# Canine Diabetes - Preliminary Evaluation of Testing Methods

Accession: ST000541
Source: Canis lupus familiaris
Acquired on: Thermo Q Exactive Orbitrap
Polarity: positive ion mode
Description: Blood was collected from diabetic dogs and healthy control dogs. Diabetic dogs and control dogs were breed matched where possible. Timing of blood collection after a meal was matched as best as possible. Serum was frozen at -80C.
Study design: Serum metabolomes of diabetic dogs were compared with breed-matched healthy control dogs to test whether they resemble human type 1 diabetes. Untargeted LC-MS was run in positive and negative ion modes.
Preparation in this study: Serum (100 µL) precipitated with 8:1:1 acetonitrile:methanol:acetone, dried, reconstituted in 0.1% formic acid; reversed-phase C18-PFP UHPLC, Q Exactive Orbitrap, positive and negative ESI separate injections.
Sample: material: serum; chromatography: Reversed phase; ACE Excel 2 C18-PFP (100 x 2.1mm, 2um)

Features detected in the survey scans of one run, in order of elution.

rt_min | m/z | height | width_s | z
3.14 | 181.035 | 2.0e5 | 4 | -
3.15 | 113.060 | 6.2e5 | 14 | -
3.17 | 153.052 | 5.5e5 | 7 | -
3.17 | 131.070 | 2.4e5 | 13 | -
3.18 | 171.149 | 2.2e5 | 307 | -
3.29 | 194.084 | 7.0e5 | 4 | -
3.31 | 105.003 | 2.8e5 | 80 | -
3.34 | 171.074 | 5.6e5 | 4 | 1
3.34 | 142.095 | 3.5e5 | 4 | -
3.34 | 137.079 | 2.7e5 | 4 | -
3.34 | 210.083 | 1.9e5 | 3 | -
3.35 | 123.044 | 6.9e5 | 5 | 1
3.35 | 266.033 | 3.3e5 | 5 | 1
3.35 | 147.044 | 2.8e5 | 4 | 1
3.35 | 119.049 | 2.6e5 | 4 | -
3.35 | 83.060 | 6.8e5 | 6 | 1
3.35 | 107.049 | 1.6e5 | 5 | -
3.36 | 189.104 | 2.4e5 | 4 | 1
3.37 | 118.942 | 1.2e6 | 273 | -
3.41 | 146.081 | 1.6e5 | 9 | -
3.42 | 160.108 | 9.7e5 | 5 | 1
3.48 | 156.042 | 1.7e5 | 116 | -
3.54 | 181.052 | 1.6e5 | 8 | -
3.60 | 282.119 | 6.5e5 | 5 | 1
3.60 | 192.159 | 2.6e5 | 7 | -
3.64 | 169.047 | 2.3e5 | 5 | -
3.64 | 147.065 | 2.0e5 | 5 | 1
3.64 | 122.528 | 1.6e5 | 5 | -
3.70 | 204.134 | 8.3e5 | 6 | -
3.76 | 105.003 | 2.6e5 | 7 | -
3.76 | 144.065 | 2.6e5 | 7 | 1
3.79 | 221.091 | 2.5e5 | 5 | -
3.91 | 204.134 | 3.0e5 | 5 | -
3.98 | 176.074 | 2.2e5 | 6 | 1
4.03 | 141.052 | 3.2e5 | 5 | 1
4.11 | 126.066 | 2.4e5 | 5 | -
4.18 | 172.096 | 1.9e5 | 6 | -
4.20 | 151.096 | 2.6e5 | 5 | 1
4.21 | 173.078 | 7.1e5 | 6 | 1
4.42 | 136.953 | 1.1e6 | 263 | -
4.42 | 164.948 | 2.4e5 | 185 | -
4.47 | 166.986 | 3.2e5 | 178 | -
4.51 | 85.028 | 3.1e5 | 206 | -
4.52 | 226.104 | 3.7e5 | 8 | 1
4.63 | 97.008 | 1.8e5 | 188 | -
4.64 | 99.003 | 3.7e5 | 203 | -
4.67 | 173.043 | 3.3e5 | 7 | 1
4.67 | 151.061 | 3.0e5 | 7 | 1
4.82 | 100.112 | 2.1e5 | 7 | 1
4.85 | 125.002 | 2.8e5 | 200 | -
4.91 | 116.966 | 6.1e5 | 201 | -
4.92 | 134.987 | 2.6e5 | 200 | -
4.94 | 122.057 | 6.7e5 | 14 | -
5.01 | 121.072 | 1.8e5 | 199 | -
5.07 | 144.961 | 1.6e5 | 188 | -
5.11 | 105.003 | 3.0e5 | 112 | -
5.12 | 152.997 | 2.5e5 | 188 | -
5.12 | 126.998 | 4.5e5 | 201 | -
5.13 | 130.965 | 9.7e5 | 197 | -
5.21 | 83.022 | 4.6e5 | 190 | -
5.56 | 128.019 | 5.0e5 | 278 | -
5.58 | 222.079 | 5.4e5 | 8 | 1
5.60 | 152.070 | 4.1e5 | 7 | 1
5.60 | 130.050 | 2.2e5 | 10 | -
5.62 | 136.061 | 4.5e5 | 6 | 1
5.63 | 290.085 | 5.6e5 | 6 | 1
5.73 | 129.044 | 1.7e5 | 6 | -
5.74 | 120.039 | 1.6e5 | 6 | -
5.76 | 122.019 | 5.7e5 | 235 | -
5.77 | 150.014 | 6.3e5 | 78 | 1
5.81 | 120.024 | 4.0e5 | 241 | -
5.81 | 151.030 | 1.7e5 | 4 | -
5.81 | 222.079 | 9.0e5 | 5 | 1
5.81 | 160.035 | 1.6e5 | 5 | 2
5.83 | 130.050 | 2.3e5 | 6 | 1
5.84 | 148.018 | 1.9e5 | 222 | -
5.85 | 247.128 | 2.4e5 | 4 | 1
5.85 | 137.046 | 1.6e5 | 4 | -
5.87 | 180.989 | 2.0e5 | 55 | -
5.88 | 130.008 | 3.2e5 | 79 | -
5.88 | 183.988 | 1.7e5 | 43 | -
5.89 | 431.387 | 7.6e5 | 6 | -
5.89 | 433.384 | 2.6e5 | 5 | -
5.89 | 140.143 | 3.3e5 | 4 | 1
5.89 | 128.641 | 2.1e5 | 4 | -
5.89 | 157.170 | 7.3e5 | 4 | 1
5.89 | 256.274 | 1.7e5 | 4 | 1
5.90 | 396.413 | 6.2e5 | 5 | -
5.90 | 432.390 | 2.4e5 | 5 | -
5.94 | 129.044 | 5.0e5 | 5 | -
5.94 | 146.150 | 5.2e5 | 1 | 3
5.94 | 120.039 | 1.6e5 | 4 | -
5.96 | 146.150 | 5.6e5 | 1 | 3
5.97 | 140.045 | 2.1e5 | 3 | -
5.97 | 272.087 | 1.9e5 | 3 | -
5.97 | 202.180 | 1.1e6 | 2 | 1
5.97 | 174.123 | 6.1e5 | 3 | 1
6.01 | 158.003 | 6.4e5 | 86 | -
6.06 | 90.055 | 3.9e5 | 25 | -
6.08 | 90.055 | 4.2e5 | 8 | -
6.08 | 408.148 | 2.9e5 | 3 | 1
6.08 | 332.750 | 1.5e5 | 3 | 2
6.08 | 101.528 | 2.4e5 | 39 | -
6.09 | 559.150 | 1.2e6 | 2 | 1
6.09 | 248.149 | 3.1e5 | 2 | 1
6.09 | 292.073 | 2.9e5 | 4 | -
6.09 | 204.053 | 1.7e5 | 2 | -
6.09 | 537.168 | 1.2e6 | 2 | 1
6.09 | 174.534 | 1.1e6 | 3 | 2
6.09 | 332.248 | 3.3e5 | 3 | -
6.09 | 307.043 | 2.0e5 | 4 | 1
6.09 | 271.103 | 1.6e5 | 2 | -
6.09 | 138.043 | 8.7e5 | 2 | 1
6.09 | 163.026 | 7.5e5 | 3 | 2
6.09 | 328.124 | 5.1e5 | 2 | 1
6.09 | 133.049 | 3.5e5 | 3 | 1
6.09 | 353.039 | 3.4e5 | 3 | 1
6.09 | 314.145 | 3.2e5 | 3 | 1
6.09 | 308.574 | 3.2e5 | 2 | 2
6.09 | 154.021 | 2.8e5 | 3 | -
6.09 | 195.047 | 2.2e5 | 3 | 2
6.09 | 257.045 | 2.2e5 | 3 | 1
6.09 | 422.101 | 2.0e5 | 2 | 2
6.09 | 288.061 | 1.7e5 | 2 | 2
6.10 | 524.178 | 4.3e5 | 2 | 1
6.10 | 157.083 | 2.6e5 | 4 | -
6.10 | 100.033 | 5.4e5 | 82 | -
6.11 | 152.031 | 1.8e5 | 3 | -
6.11 | 256.097 | 6.4e5 | 2 | 1
6.12 | 262.128 | 3.4e5 | 2 | 1
6.14 | 230.138 | 3.1e5 | 3 | 1
6.16 | 70.013 | 1.1e6 | 101 | -
6.17 | 239.102 | 1.7e5 | 2 | 1
6.18 | 171.112 | 1.3e6 | 4 | 1
6.18 | 82.022 | 1.8e5 | 7 | -
6.18 | 144.102 | 5.1e5 | 4 | -
6.18 | 125.107 | 2.5e5 | 4 | 1
6.19 | 82.537 | 6.4e5 | 29 | -
6.19 | 125.060 | 1.9e5 | 3 | -
6.19 | 156.138 | 3.9e5 | 3 | -
6.20 | 89.507 | 3.9e5 | 12 | -
6.21 | 241.154 | 6.8e5 | 7 | 1
6.21 | 151.035 | 2.9e5 | 261 | -
6.21 | 77.038 | 2.3e5 | 1 | -
6.21 | 172.956 | 2.0e5 | 115 | -
6.22 | 132.003 | 3.3e5 | 121 | -
6.22 | 89.507 | 4.8e5 | 2 | -
6.23 | 589.172 | 2.1e5 | 2 | 1
6.23 | 162.998 | 4.9e5 | 113 | -
6.23 | 82.022 | 2.7e5 | 2 | -
6.23 | 125.097 | 1.6e5 | 3 | -
6.23 | 250.038 | 6.8e5 | 3 | -
6.23 | 91.053 | 3.6e5 | 3 | -
6.23 | 322.054 | 2.9e5 | 3 | -
6.23 | 166.310 | 2.6e5 | 2 | -
6.23 | 150.063 | 1.9e5 | 3 | -
6.24 | 107.049 | 5.7e5 | 3 | -
6.24 | 77.038 | 5.5e5 | 2 | -
6.24 | 171.102 | 1.3e6 | 3 | -
6.24 | 131.081 | 3.2e5 | 26 | -
6.24 | 103.054 | 1.3e6 | 3 | -
6.24 | 88.023 | 7.3e5 | 1 | -
6.24 | 102.128 | 5.9e5 | 11 | -
6.24 | 99.014 | 2.8e5 | 17 | -
6.24 | 155.080 | 1.9e5 | 3 | -
6.24 | 77.999 | 1.7e5 | 3 | -
6.25 | 118.123 | 4.6e5 | 6 | -
6.25 | 90.055 | 4.3e5 | 20 | -
6.25 | 104.062 | 2.2e5 | 3 | -
6.25 | 210.050 | 2.1e5 | 3 | -
6.25 | 79.054 | 2.0e5 | 3 | -
6.25 | 108.536 | 1.6e5 | 5 | -
6.26 | 97.514 | 2.7e5 | 17 | -
6.26 | 111.541 | 2.8e5 | 5 | -
6.27 | 77.999 | 1.8e5 | 14 | -
6.27 | 82.537 | 6.7e5 | 83 | -
6.28 | 88.023 | 7.9e5 | 20 | -
6.31 | 271.092 | 2.3e5 | 2 | 1
6.33 | 99.014 | 2.5e5 | 7 | -
6.34 | 169.097 | 2.0e5 | 2 | -
6.34 | 158.961 | 1.2e6 | 176 | -
6.34 | 141.042 | 2.0e5 | 2 | -
6.35 | 533.159 | 6.8e5 | 2 | 1
6.35 | 511.177 | 4.1e5 | 1 | 1
6.35 | 141.053 | 3.6e5 | 3 | -
6.35 | 395.153 | 3.5e5 | 2 | 1
6.35 | 302.097 | 2.7e5 | 2 | 1
6.35 | 186.050 | 2.3e5 | 2 | -
6.35 | 186.956 | 2.8e5 | 113 | -
6.36 | 176.972 | 1.9e5 | 126 | -
6.38 | 152.107 | 2.2e5 | 2 | 1
6.38 | 195.065 | 2.2e5 | 2 | 1
6.40 | 222.079 | 1.7e5 | 3 | -
6.41 | 216.122 | 4.3e5 | 2 | 1
6.43 | 124.087 | 2.1e5 | 83 | -
6.44 | 146.117 | 3.8e5 | 3 | 1
6.45 | 123.080 | 3.4e5 | 9 | -
6.45 | 185.626 | 2.5e5 | 5 | 2
6.47 | 180.101 | 2.6e5 | 2 | 1
6.48 | 136.075 | 5.1e5 | 2 | 1
6.48 | 202.143 | 3.5e5 | 2 | 1
6.51 | 254.160 | 2.6e5 | 2 | 1
6.51 | 241.092 | 2.1e5 | 2 | -
6.51 | 100.510 | 2.1e5 | 99 | -
6.52 | 157.083 | 1.1e6 | 7 | 1
6.53 | 140.107 | 1.7e5 | 9 | -
6.53 | 228.120 | 1.7e5 | 2 | -
6.53 | 206.138 | 1.6e5 | 2 | -
6.54 | 143.039 | 4.5e5 | 101 | -
6.55 | 99.512 | 4.1e5 | 100 | -
6.60 | 282.118 | 2.8e5 | 2 | 1
6.61 | 287.073 | 5.9e5 | 2 | 1
6.62 | 144.102 | 1.3e6 | 3 | 1
6.62 | 125.107 | 3.7e5 | 3 | 1
6.62 | 88.039 | 2.6e5 | 4 | -
6.62 | 99.080 | 2.0e5 | 3 | -
6.62 | 119.049 | 2.9e5 | 3 | -
6.62 | 150.049 | 2.6e5 | 2 | 2
6.62 | 128.054 | 1.8e5 | 3 | -
6.62 | 170.562 | 1.6e5 | 2 | 2
6.63 | 158.081 | 7.2e5 | 7 | 1
6.63 | 134.045 | 2.3e5 | 2 | -
6.64 | 219.711 | 1.2e6 | 7 | 2
6.64 | 240.180 | 5.8e5 | 2 | 1
6.64 | 212.149 | 2.6e5 | 2 | -
6.65 | 221.091 | 2.3e5 | 2 | -
6.66 | 262.164 | 1.6e5 | 2 | -
6.68 | 137.046 | 2.2e5 | 2 | -
6.69 | 190.143 | 4.4e5 | 2 | 1
6.71 | 298.114 | 1.9e5 | 3 | -
6.72 | 202.143 | 7.8e5 | 2 | 1
6.72 | 305.085 | 8.3e5 | 2 | 1
6.72 | 216.123 | 7.9e5 | 2 | 1
6.72 | 151.061 | 4.8e5 | 1 | 1
6.72 | 283.103 | 4.5e5 | 2 | 1
6.72 | 367.149 | 2.4e5 | 2 | 1
6.73 | 227.102 | 2.2e5 | 3 | 1
6.74 | 146.081 | 2.8e5 | 3 | -
6.74 | 133.544 | 1.6e5 | 3 | -
6.77 | 247.166 | 1.5e5 | 9 | 1
6.79 | 189.123 | 1.8e5 | 2 | -
6.80 | 237.086 | 7.1e5 | 2 | 1
6.80 | 286.103 | 5.1e5 | 2 | 1
6.80 | 154.061 | 3.6e5 | 2 | -
6.80 | 308.084 | 1.6e5 | 2 | 1
6.81 | 138.091 | 7.9e5 | 2 | 1
6.81 | 180.159 | 2.2e5 | 2 | 1
6.81 | 152.128 | 2.1e5 | 2 | -
6.81 | 77.999 | 1.8e5 | 22 | -
6.82 | 231.170 | 1.8e5 | 2 | -
6.82 | 247.128 | 2.0e5 | 2 | -
6.84 | 89.507 | 8.0e5 | 37 | -
6.84 | 187.094 | 1.8e5 | 2 | -
6.84 | 326.145 | 1.6e5 | 2 | -
6.84 | 165.112 | 2.2e5 | 2 | -
6.84 | 353.196 | 1.9e5 | 2 | 1
6.85 | 221.091 | 3.8e5 | 5 | -
6.86 | 97.514 | 3.4e5 | 81 | -
6.86 | 77.999 | 1.8e5 | 7 | -
6.87 | 122.096 | 2.5e5 | 5 | 1
6.87 | 210.112 | 2.2e5 | 10 | 1
6.87 | 251.077 | 5.3e5 | 2 | 1
6.87 | 273.059 | 3.8e5 | 2 | 1
6.87 | 382.170 | 3.6e5 | 2 | 1
6.87 | 210.562 | 3.2e5 | 2 | 2
6.87 | 220.117 | 3.1e5 | 2 | -
6.87 | 137.046 | 2.1e5 | 2 | -
6.88 | 90.977 | 7.1e5 | 1 | -
6.88 | 156.042 | 1.7e5 | 75 | -
6.89 | 82.022 | 3.4e5 | 37 | -
6.90 | 111.044 | 4.4e5 | 3 | 1
6.91 | 129.055 | 3.4e5 | 3 | 1
6.91 | 82.022 | 3.5e5 | 4 | -
6.92 | 141.807 | 2.2e5 | 11 | 3
6.92 | 212.206 | 4.1e5 | 11 | -
6.94 | 183.099 | 6.3e5 | 2 | 1
6.94 | 165.054 | 1.8e5 | 2 | 1
6.94 | 143.106 | 4.2e5 | 3 | 1
6.95 | 77.998 | 1.6e5 | 1 | -
6.96 | 189.102 | 1.1e6 | 2 | 1
6.96 | 231.133 | 2.4e5 | 2 | 1
6.96 | 165.058 | 1.8e5 | 2 | -
6.97 | 88.023 | 3.1e5 | 11 | -
6.98 | 181.072 | 1.5e5 | 2 | -
6.98 | 160.097 | 1.8e5 | 3 | 1
6.99 | 195.112 | 3.4e5 | 2 | 1
7.00 | 91.524 | 1.8e5 | 64 | -
7.01 | 88.076 | 2.2e5 | 13 | -
7.01 | 77.999 | 2.0e5 | 9 | -
7.01 | 134.044 | 1.9e5 | 2 | -
7.02 | 178.122 | 4.5e5 | 9 | 1
7.02 | 183.062 | 1.7e5 | 2 | -
7.02 | 70.012 | 1.3e6 | 202 | -
7.03 | 312.129 | 5.7e5 | 2 | 1
7.04 | 134.036 | 5.6e5 | 2 | -
7.04 | 129.055 | 3.1e5 | 2 | 1
7.04 | 111.044 | 2.4e5 | 2 | -
7.05 | 284.206 | 4.0e5 | 2 | 1
7.06 | 239.148 | 1.3e6 | 2 | 1
7.06 | 261.130 | 1.2e6 | 2 | 1
7.06 | 256.175 | 1.0e6 | 2 | 1
7.06 | 208.133 | 1.7e5 | 4 | -
7.06 | 136.073 | 1.7e5 | 3 | -
7.06 | 83.517 | 1.9e5 | 6 | -
7.07 | 210.075 | 4.4e5 | 2 | 1
7.07 | 244.154 | 2.8e5 | 4 | 1
7.08 | 89.507 | 9.4e5 | 14 | -
7.09 | 113.060 | 6.6e5 | 2 | 1
7.09 | 126.039 | 2.8e5 | 2 | -
7.09 | 140.552 | 3.1e5 | 2 | -
7.09 | 142.086 | 2.7e5 | 2 | 1
7.10 | 229.118 | 1.6e5 | 2 | -
7.12 | 172.096 | 5.7e5 | 2 | 1
7.12 | 194.078 | 5.5e5 | 2 | 1
7.13 | 88.076 | 2.1e5 | 5 | -
7.13 | 83.517 | 1.6e5 | 3 | -
7.13 | 247.128 | 3.2e5 | 2 | 1
7.13 | 230.138 | 2.9e5 | 2 | 1
7.16 | 261.144 | 3.0e5 | 2 | 1
7.16 | 77.998 | 1.6e5 | 1 | -
7.16 | 88.023 | 2.5e5 | 3 | -
7.17 | 79.018 | 6.5e5 | 16 | -
7.18 | 275.109 | 1.8e5 | 2 | -
7.18 | 83.517 | 1.5e5 | 1 | -
7.18 | 167.043 | 1.9e5 | 2 | 2
7.18 | 231.170 | 4.2e5 | 2 | 1
7.18 | 178.551 | 3.7e5 | 2 | 2
7.18 | 158.038 | 3.5e5 | 2 | 2
7.18 | 130.050 | 2.8e5 | 3 | 1
7.18 | 258.076 | 2.1e5 | 2 | 1
7.19 | 77.999 | 1.6e5 | 2 | -
7.20 | 134.096 | 4.1e5 | 2 | -
7.21 | 83.517 | 1.6e5 | 2 | -
7.23 | 82.022 | 4.7e5 | 14 | -
7.23 | 203.091 | 2.2e5 | 2 | 1
7.23 | 181.083 | 3.3e5 | 2 | 1
7.23 | 83.517 | 1.6e5 | 3 | -
7.23 | 141.091 | 2.8e5 | 3 | 1
7.24 | 88.023 | 2.4e5 | 3 | -
7.24 | 194.549 | 2.3e5 | 2 | 2
7.24 | 326.144 | 1.7e5 | 2 | 1
7.25 | 298.005 | 2.4e5 | 2 | 1
7.26 | 192.068 | 3.4e5 | 2 | 1
7.26 | 88.023 | 2.4e5 | 2 | -
7.27 | 145.035 | 1.3e6 | 196 | -
7.27 | 77.999 | 1.7e5 | 6 | -
7.27 | 83.517 | 1.6e5 | 2 | -
7.28 | 112.112 | 2.4e5 | 2 | -
7.29 | 82.022 | 4.6e5 | 3 | -
7.29 | 95.044 | 1.6e5 | 37 | -
7.29 | 91.024 | 2.8e5 | 212 | -
7.30 | 244.154 | 4.9e5 | 2 | 1
7.30 | 88.076 | 2.2e5 | 13 | -
7.30 | 250.107 | 1.9e5 | 2 | -
7.30 | 88.023 | 2.2e5 | 5 | -
7.31 | 146.980 | 2.7e5 | 22 | -
7.31 | 127.039 | 1.6e5 | 3 | -
7.32 | 161.064 | 2.1e5 | 2 | 2
7.32 | 77.999 | 1.6e5 | 2 | -
7.32 | 305.156 | 9.1e5 | 2 | 1
7.32 | 283.174 | 7.2e5 | 2 | 1
7.32 | 114.128 | 2.7e5 | 3 | 1
7.32 | 328.232 | 2.2e5 | 2 | 1
7.33 | 261.144 | 1.2e6 | 2 | 1
7.34 | 223.093 | 1.8e5 | 2 | -
7.34 | 77.999 | 1.9e5 | 4 | -
7.35 | 192.138 | 5.7e5 | 3 | 1
7.35 | 100.029 | 3.3e5 | 113 | -
7.35 | 102.007 | 1.8e5 | 15 | -
7.35 | 232.154 | 7.6e5 | 2 | 1
7.35 | 99.014 | 3.2e5 | 66 | -
7.36 | 225.109 | 1.9e5 | 14 | 1
7.37 | 302.195 | 1.0e6 | 2 | 1
7.37 | 88.023 | 2.2e5 | 1 | -
7.38 | 236.127 | 2.2e5 | 2 | 1
7.38 | 130.509 | 1.6e5 | 69 | -
7.38 | 82.022 | 4.7e5 | 6 | -
7.40 | 83.517 | 1.8e5 | 3 | -
7.41 | 258.169 | 2.7e5 | 2 | 1
7.42 | 188.128 | 3.7e5 | 2 | 1
7.42 | 156.538 | 2.6e5 | 2 | 2
7.42 | 192.068 | 8.4e5 | 2 | 1
7.42 | 180.519 | 2.1e5 | 2 | 2
7.43 | 144.081 | 3.8e5 | 3 | 1
7.43 | 143.073 | 3.8e5 | 2 | 1
7.43 | 160.075 | 1.9e5 | 2 | 1
7.43 | 189.525 | 1.9e5 | 2 | 2
7.43 | 83.517 | 1.6e5 | 2 | -
7.43 | 262.014 | 1.8e5 | 2 | 1
7.43 | 201.033 | 1.5e5 | 2 | 2
7.44 | 319.136 | 1.8e5 | 2 | -
7.44 | 314.180 | 2.1e5 | 2 | 1
7.45 | 83.517 | 1.8e5 | 2 | -
7.46 | 136.112 | 2.8e5 | 3 | 1
7.46 | 223.107 | 2.7e5 | 2 | 1
7.47 | 152.036 | 5.4e5 | 2 | 2
7.47 | 140.528 | 1.6e5 | 2 | -
7.47 | 82.022 | 4.4e5 | 2 | -
7.47 | 77.999 | 1.7e5 | 7 | -
7.49 | 179.068 | 2.0e5 | 2 | -
